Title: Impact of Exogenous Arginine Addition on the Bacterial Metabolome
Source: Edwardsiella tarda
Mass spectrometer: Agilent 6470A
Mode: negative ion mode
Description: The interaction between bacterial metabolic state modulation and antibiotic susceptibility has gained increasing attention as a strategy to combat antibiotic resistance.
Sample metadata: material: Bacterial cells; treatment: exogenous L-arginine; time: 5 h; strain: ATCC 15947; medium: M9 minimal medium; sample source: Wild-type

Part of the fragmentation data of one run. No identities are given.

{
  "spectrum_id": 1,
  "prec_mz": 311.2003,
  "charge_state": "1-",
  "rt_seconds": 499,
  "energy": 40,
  "masses": [59.013, 118.965, 146.960, 149.096, 174.955, 197.027, 218.795, 220.115, 243.196, 290.987],
  "heights": [88, 11, 62, 94, 100, 10, 9, 10, 94, 10]
}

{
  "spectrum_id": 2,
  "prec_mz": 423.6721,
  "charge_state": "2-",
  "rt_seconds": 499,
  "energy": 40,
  "masses": [78.958, 140.011, 196.037, 214.047, 227.132, 227.201, 227.255],
  "heights": [2, 1, 1, 2, 1, 100, 1]
}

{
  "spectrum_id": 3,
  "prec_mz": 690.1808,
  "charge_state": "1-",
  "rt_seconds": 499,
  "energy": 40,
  "masses": [78.958, 164.926, 196.037, 218.789, 218.810, 227.202, 265.148, 424.247, 508.202, 576.190],
  "heights": [69, 26, 43, 47, 43, 100, 38, 46, 59, 42]
}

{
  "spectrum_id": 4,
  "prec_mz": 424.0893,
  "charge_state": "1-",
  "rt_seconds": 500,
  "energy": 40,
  "masses": [78.958, 140.011, 214.048, 227.202, 227.256, 228.205],
  "heights": [3, 2, 2, 100, 1, 2]
}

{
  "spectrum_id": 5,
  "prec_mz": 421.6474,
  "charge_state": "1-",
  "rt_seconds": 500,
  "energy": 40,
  "masses": [78.958, 110.984, 152.995, 218.775, 225.186, 253.217, 253.245, 254.221, 279.791, 360.994],
  "heights": [32, 7, 39, 49, 47, 100, 9, 18, 6, 6]
}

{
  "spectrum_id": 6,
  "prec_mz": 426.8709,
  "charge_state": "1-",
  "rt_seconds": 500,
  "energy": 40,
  "masses": [57.050, 78.958, 80.962, 140.011, 214.048, 216.053, 227.201, 228.205, 229.207, 230.209],
  "heights": [1, 7, 2, 3, 2, 2, 82, 71, 100, 5]
}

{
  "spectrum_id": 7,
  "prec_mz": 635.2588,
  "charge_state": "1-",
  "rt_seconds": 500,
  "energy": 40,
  "masses": [78.958, 96.968, 112.985, 152.995, 171.006, 227.201, 239.836, 253.217, 407.221, 635.263],
  "heights": [100, 10, 4, 67, 47, 6, 4, 10, 15, 30]
}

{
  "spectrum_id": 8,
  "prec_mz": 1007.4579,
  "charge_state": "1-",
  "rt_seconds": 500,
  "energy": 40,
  "masses": [78.958, 214.048, 217.884, 217.911, 227.201, 228.204, 424.247, 425.251, 492.233, 871.484],
  "heights": [6, 4, 11, 7, 100, 3, 44, 3, 20, 7]
}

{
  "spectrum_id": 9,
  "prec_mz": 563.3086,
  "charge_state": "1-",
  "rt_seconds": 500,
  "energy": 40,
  "masses": [78.958, 116.927, 152.995, 217.880, 217.923, 224.833, 227.201, 253.217, 546.282, 563.310],
  "heights": [23, 21, 58, 16, 5, 5, 5, 100, 7, 56]
}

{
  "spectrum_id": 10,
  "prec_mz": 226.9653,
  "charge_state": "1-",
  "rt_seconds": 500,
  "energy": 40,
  "masses": [102.988, 114.987, 130.982, 142.991, 158.978, 219.792, 219.819],
  "heights": [25, 30, 75, 22, 100, 35, 51]
}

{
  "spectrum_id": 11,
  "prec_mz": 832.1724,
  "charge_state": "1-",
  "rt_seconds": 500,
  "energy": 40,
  "masses": [112.985, 157.973, 180.973, 218.232, 227.201, 248.960, 290.071, 307.031, 424.247, 492.236],
  "heights": [57, 10, 17, 100, 89, 18, 11, 9, 18, 39]
}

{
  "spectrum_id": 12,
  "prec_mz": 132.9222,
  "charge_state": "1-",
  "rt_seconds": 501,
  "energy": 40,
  "masses": [99.925, 100.932, 115.920, 115.944, 116.920, 117.917, 132.922],
  "heights": [1, 5, 100, 1, 9, 6, 11]
}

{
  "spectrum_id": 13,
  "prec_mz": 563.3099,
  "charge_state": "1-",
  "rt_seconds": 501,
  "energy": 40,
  "masses": [78.958, 96.968, 112.984, 116.927, 152.995, 218.814, 218.841, 253.217, 546.284, 563.311],
  "heights": [26, 4, 4, 8, 75, 12, 9, 100, 6, 57]
}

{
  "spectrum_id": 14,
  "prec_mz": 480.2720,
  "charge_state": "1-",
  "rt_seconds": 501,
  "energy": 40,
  "masses": [59.013, 78.958, 82.967, 194.954, 221.260, 227.201, 283.227, 297.227, 480.272],
  "heights": [40, 38, 19, 21, 91, 100, 62, 21, 36]
}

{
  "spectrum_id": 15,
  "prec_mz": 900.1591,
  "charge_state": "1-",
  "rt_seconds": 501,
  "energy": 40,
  "masses": [112.984, 127.879, 218.776, 218.801, 227.201, 306.801, 315.310, 492.233, 599.479, 739.485],
  "heights": [62, 15, 42, 100, 80, 18, 16, 32, 17, 18]
}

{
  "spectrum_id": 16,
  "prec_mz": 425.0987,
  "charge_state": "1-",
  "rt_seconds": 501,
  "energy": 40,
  "masses": [78.958, 140.011, 196.037, 214.048, 219.237, 227.202, 227.256, 228.205],
  "heights": [5, 2, 1, 3, 1, 100, 1, 58]
}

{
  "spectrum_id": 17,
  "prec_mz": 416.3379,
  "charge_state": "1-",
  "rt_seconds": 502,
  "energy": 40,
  "masses": [91.127, 175.144, 217.811, 238.989],
  "heights": [7, 8, 100, 8]
}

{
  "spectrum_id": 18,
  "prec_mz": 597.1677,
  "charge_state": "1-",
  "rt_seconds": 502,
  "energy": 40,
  "masses": [78.958, 152.994, 167.010, 217.771, 219.077, 219.099, 219.121, 225.186, 393.207, 461.194],
  "heights": [30, 51, 21, 26, 15, 52, 16, 100, 58, 36]
}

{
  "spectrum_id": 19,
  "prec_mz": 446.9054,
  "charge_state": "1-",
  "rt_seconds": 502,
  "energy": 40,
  "masses": [78.958, 146.960, 174.955, 217.914, 217.941, 242.943, 310.931],
  "heights": [4, 50, 100, 22, 27, 44, 8]
}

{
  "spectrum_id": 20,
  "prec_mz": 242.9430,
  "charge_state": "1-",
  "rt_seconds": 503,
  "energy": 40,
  "masses": [59.013, 118.965, 128.995, 146.960, 160.975, 174.910, 174.955, 202.992, 217.927, 217.954],
  "heights": [7, 18, 1, 75, 3, 1, 100, 1, 8, 3]
}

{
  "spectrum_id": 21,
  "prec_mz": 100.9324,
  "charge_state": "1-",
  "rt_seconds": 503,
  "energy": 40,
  "masses": [83.929, 86.000, 100.932],
  "heights": [1, 5, 100]
}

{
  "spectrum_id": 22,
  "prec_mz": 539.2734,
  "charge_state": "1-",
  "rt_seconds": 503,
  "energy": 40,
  "masses": [78.958, 80.936, 115.919, 130.943, 152.995, 217.992, 227.201, 304.836, 477.277],
  "heights": [33, 9, 19, 17, 35, 99, 100, 8, 30]
}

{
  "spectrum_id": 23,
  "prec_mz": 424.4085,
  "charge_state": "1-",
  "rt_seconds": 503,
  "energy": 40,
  "masses": [78.958, 140.010, 196.037, 214.048, 227.148, 227.202, 228.205],
  "heights": [5, 2, 2, 2, 1, 100, 5]
}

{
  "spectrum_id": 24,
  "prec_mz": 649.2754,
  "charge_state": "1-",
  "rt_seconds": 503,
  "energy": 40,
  "masses": [78.958, 152.995, 171.005, 218.258, 319.860, 409.969, 421.234, 585.344, 649.278],
  "heights": [100, 69, 31, 71, 6, 7, 12, 7, 26]
}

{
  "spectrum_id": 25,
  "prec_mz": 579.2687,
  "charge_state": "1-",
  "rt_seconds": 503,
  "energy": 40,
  "masses": [78.958, 96.968, 102.956, 112.984, 152.995, 171.006, 219.226, 238.931, 381.204, 579.272],
  "heights": [44, 4, 8, 3, 100, 5, 17, 4, 35, 6]
}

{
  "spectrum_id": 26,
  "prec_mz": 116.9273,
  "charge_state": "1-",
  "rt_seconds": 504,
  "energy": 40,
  "masses": [99.925, 100.925, 116.928],
  "heights": [18, 3, 100]
}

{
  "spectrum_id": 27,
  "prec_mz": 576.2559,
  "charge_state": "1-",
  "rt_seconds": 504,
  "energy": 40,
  "masses": [78.958, 152.995, 174.955, 196.037, 221.052, 227.200, 327.858, 476.663, 508.198, 576.258],
  "heights": [67, 100, 11, 22, 40, 60, 11, 10, 14, 57]
}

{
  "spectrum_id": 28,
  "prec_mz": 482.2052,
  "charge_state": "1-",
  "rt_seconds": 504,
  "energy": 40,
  "masses": [78.958, 152.995, 196.037, 218.795, 218.820, 227.201, 228.205, 381.204, 424.246, 482.201],
  "heights": [33, 50, 11, 53, 26, 100, 22, 9, 46, 17]
}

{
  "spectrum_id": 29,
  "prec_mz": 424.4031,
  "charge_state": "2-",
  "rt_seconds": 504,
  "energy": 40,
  "masses": [78.958, 140.011, 196.037, 214.048, 227.148, 227.202, 227.270, 228.205],
  "heights": [6, 3, 6, 2, 1, 100, 1, 5]
}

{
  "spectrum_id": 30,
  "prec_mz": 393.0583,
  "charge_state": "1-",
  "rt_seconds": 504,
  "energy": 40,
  "masses": [78.958, 110.984, 167.011, 185.021, 225.186, 225.240, 226.189],
  "heights": [10, 7, 10, 3, 100, 1, 2]
}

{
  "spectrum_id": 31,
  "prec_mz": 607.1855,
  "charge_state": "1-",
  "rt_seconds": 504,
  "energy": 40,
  "masses": [78.958, 194.914, 208.931, 218.022, 233.962, 249.956, 307.999, 326.009, 351.989, 491.211],
  "heights": [93, 11, 15, 33, 23, 6, 100, 17, 65, 6]
}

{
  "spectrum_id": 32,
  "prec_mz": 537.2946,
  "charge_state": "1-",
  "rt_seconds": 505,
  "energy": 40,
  "masses": [78.958, 96.969, 112.985, 152.995, 217.808, 217.834, 227.201, 253.218, 520.271, 537.295],
  "heights": [45, 7, 4, 100, 31, 5, 89, 7, 11, 77]
}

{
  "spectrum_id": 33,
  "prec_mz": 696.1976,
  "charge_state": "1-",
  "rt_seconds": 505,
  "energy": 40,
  "masses": [78.958, 112.985, 196.038, 227.201, 267.234, 363.108, 424.249, 429.047, 492.237, 680.152],
  "heights": [17, 35, 15, 100, 5, 5, 35, 5, 33, 6]
}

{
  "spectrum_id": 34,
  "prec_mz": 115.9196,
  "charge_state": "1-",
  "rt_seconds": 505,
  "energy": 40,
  "masses": [99.925, 100.925, 115.920],
  "heights": [31, 1, 100]
}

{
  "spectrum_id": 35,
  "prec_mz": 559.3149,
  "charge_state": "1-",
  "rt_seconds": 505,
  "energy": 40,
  "masses": [78.958, 122.866, 136.084, 152.995, 196.037, 227.201, 424.248, 492.233, 527.918, 559.316],
  "heights": [13, 2, 2, 12, 2, 100, 16, 7, 2, 24]
}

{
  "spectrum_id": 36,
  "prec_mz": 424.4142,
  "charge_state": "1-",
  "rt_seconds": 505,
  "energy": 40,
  "masses": [78.958, 140.011, 196.037, 214.048, 227.146, 227.202, 228.204],
  "heights": [11, 4, 8, 2, 1, 100, 5]
}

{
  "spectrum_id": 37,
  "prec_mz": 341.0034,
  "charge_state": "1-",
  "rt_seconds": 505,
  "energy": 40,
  "masses": [55.981, 160.859, 196.898, 216.989, 231.087, 236.996, 283.748, 300.991],
  "heights": [30, 31, 30, 100, 29, 62, 34, 49]
}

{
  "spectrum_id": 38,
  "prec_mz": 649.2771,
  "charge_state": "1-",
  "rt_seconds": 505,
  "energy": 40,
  "masses": [65.979, 78.958, 96.968, 152.995, 171.005, 218.087, 218.114, 421.235, 547.746, 649.276],
  "heights": [6, 100, 7, 71, 55, 24, 62, 15, 7, 36]
}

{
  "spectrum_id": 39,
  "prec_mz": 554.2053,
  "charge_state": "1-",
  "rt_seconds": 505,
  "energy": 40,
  "masses": [78.958, 85.028, 96.968, 129.018, 152.995, 171.006, 217.940, 227.201, 381.204, 424.247],
  "heights": [44, 4, 6, 15, 100, 4, 8, 22, 30, 8]
}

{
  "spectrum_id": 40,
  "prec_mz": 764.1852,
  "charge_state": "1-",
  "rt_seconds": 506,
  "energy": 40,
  "masses": [78.958, 112.984, 196.037, 217.786, 217.813, 227.201, 248.962, 424.247, 492.231, 745.140],
  "heights": [14, 61, 19, 47, 32, 100, 11, 30, 50, 7]
}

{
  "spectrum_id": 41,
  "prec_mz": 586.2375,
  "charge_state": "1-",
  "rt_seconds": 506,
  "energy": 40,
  "masses": [78.958, 140.011, 152.994, 196.037, 227.201, 253.217, 424.247, 450.262, 518.244, 533.926],
  "heights": [39, 7, 33, 16, 100, 85, 36, 32, 15, 6]
}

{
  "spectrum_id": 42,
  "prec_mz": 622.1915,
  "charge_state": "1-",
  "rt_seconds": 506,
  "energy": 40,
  "masses": [78.958, 152.994, 164.926, 196.037, 217.940, 217.966, 304.934, 347.131, 508.200, 571.706],
  "heights": [34, 17, 24, 29, 29, 100, 11, 15, 33, 11]
}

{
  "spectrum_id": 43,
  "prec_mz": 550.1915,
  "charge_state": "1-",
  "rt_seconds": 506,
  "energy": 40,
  "masses": [78.958, 102.956, 152.995, 196.037, 218.191, 227.201, 314.179, 424.245, 482.203, 550.184],
  "heights": [69, 11, 63, 12, 100, 94, 10, 17, 51, 12]
}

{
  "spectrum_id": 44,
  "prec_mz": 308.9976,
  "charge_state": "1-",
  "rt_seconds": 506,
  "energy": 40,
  "masses": [96.959, 104.953, 204.989, 220.155, 224.824, 224.996, 240.988, 268.984, 288.992, 309.000],
  "heights": [23, 100, 68, 36, 29, 29, 34, 31, 51, 61]
}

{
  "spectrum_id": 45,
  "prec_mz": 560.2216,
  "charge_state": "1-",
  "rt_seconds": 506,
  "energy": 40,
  "masses": [78.958, 112.984, 140.011, 152.994, 196.037, 214.048, 227.201, 228.204, 424.247, 492.233],
  "heights": [13, 4, 5, 3, 12, 2, 100, 4, 55, 19]
}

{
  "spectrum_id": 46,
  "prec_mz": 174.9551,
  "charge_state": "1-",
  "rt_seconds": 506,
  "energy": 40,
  "masses": [102.970, 118.965, 132.981, 146.932, 146.960, 160.976, 174.955],
  "heights": [2, 35, 1, 1, 100, 6, 15]
}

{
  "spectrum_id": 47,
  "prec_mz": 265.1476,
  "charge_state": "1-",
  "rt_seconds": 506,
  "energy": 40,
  "masses": [79.956, 95.933, 96.959, 265.148],
  "heights": [1, 2, 80, 100]
}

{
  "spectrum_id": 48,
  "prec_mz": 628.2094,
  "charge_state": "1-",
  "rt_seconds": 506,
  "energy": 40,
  "masses": [78.958, 112.984, 140.011, 152.995, 196.038, 227.201, 228.205, 424.247, 425.252, 492.235],
  "heights": [14, 13, 4, 3, 14, 100, 3, 62, 3, 24]
}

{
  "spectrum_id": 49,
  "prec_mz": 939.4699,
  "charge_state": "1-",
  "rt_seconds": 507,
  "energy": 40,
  "masses": [78.958, 140.011, 196.037, 214.048, 227.201, 228.204, 424.247, 425.253, 492.236, 871.489],
  "heights": [15, 5, 10, 3, 100, 3, 57, 3, 10, 7]
}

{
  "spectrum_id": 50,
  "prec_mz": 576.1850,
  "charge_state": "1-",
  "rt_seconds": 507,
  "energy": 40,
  "masses": [78.958, 152.995, 164.926, 196.037, 227.202, 236.948, 253.217, 325.996, 357.158, 508.198],
  "heights": [100, 47, 28, 59, 39, 16, 16, 29, 21, 73]
}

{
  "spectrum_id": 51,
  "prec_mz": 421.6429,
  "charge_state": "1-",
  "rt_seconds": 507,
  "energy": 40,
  "masses": [78.067, 78.958, 152.995, 167.011, 218.764, 218.791, 225.185, 253.217, 254.220, 278.297],
  "heights": [5, 28, 34, 7, 24, 19, 36, 100, 9, 5]
}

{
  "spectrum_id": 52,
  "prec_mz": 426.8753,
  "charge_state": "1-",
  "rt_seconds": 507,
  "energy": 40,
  "masses": [78.958, 80.962, 140.011, 196.037, 197.041, 198.042, 227.201, 228.205, 229.207, 230.210],
  "heights": [27, 6, 7, 9, 5, 6, 80, 69, 100, 6]
}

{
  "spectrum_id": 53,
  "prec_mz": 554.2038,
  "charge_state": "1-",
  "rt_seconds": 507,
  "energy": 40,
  "masses": [78.958, 129.018, 152.995, 164.926, 196.038, 227.201, 298.001, 381.204, 424.247, 508.199],
  "heights": [57, 16, 100, 6, 8, 23, 7, 31, 11, 13]
}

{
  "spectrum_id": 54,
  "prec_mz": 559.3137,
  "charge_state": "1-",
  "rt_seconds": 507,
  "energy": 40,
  "masses": [78.958, 110.975, 140.011, 152.995, 196.037, 227.175, 227.201, 424.247, 492.233, 559.314],
  "heights": [14, 7, 3, 10, 7, 3, 100, 43, 18, 13]
}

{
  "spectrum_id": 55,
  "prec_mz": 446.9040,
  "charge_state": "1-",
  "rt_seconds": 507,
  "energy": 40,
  "masses": [78.958, 87.960, 146.959, 174.955, 196.037, 224.825, 242.944, 310.929],
  "heights": [45, 6, 36, 100, 40, 10, 38, 7]
}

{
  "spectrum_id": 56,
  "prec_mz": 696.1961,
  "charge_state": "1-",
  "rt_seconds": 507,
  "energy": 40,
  "masses": [78.958, 112.984, 140.011, 196.037, 217.783, 217.811, 227.201, 264.025, 424.248, 492.233],
  "heights": [16, 33, 6, 16, 15, 22, 100, 5, 37, 39]
}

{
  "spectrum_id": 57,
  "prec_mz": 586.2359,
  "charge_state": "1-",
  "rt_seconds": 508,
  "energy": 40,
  "masses": [78.958, 152.995, 196.037, 217.889, 227.201, 253.217, 394.300, 424.249, 450.263, 518.251],
  "heights": [13, 12, 5, 40, 30, 100, 4, 12, 46, 13]
}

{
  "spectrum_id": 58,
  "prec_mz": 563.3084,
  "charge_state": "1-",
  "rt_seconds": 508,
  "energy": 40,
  "masses": [78.958, 116.927, 152.995, 217.814, 217.841, 227.201, 253.217, 254.223, 546.288, 563.309],
  "heights": [35, 20, 88, 13, 36, 11, 100, 6, 7, 61]
}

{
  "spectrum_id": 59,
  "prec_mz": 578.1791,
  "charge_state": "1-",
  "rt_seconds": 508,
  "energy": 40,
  "masses": [78.958, 100.932, 115.919, 130.943, 152.995, 227.201, 253.217, 256.156, 279.967, 460.019],
  "heights": [17, 24, 100, 73, 29, 5, 7, 3, 10, 4]
}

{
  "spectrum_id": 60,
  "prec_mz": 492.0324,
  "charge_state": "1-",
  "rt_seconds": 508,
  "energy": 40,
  "masses": [78.958, 140.011, 152.995, 196.037, 214.048, 218.261, 227.201, 228.204, 424.247, 425.250],
  "heights": [12, 4, 1, 9, 2, 1, 100, 1, 81, 1]
}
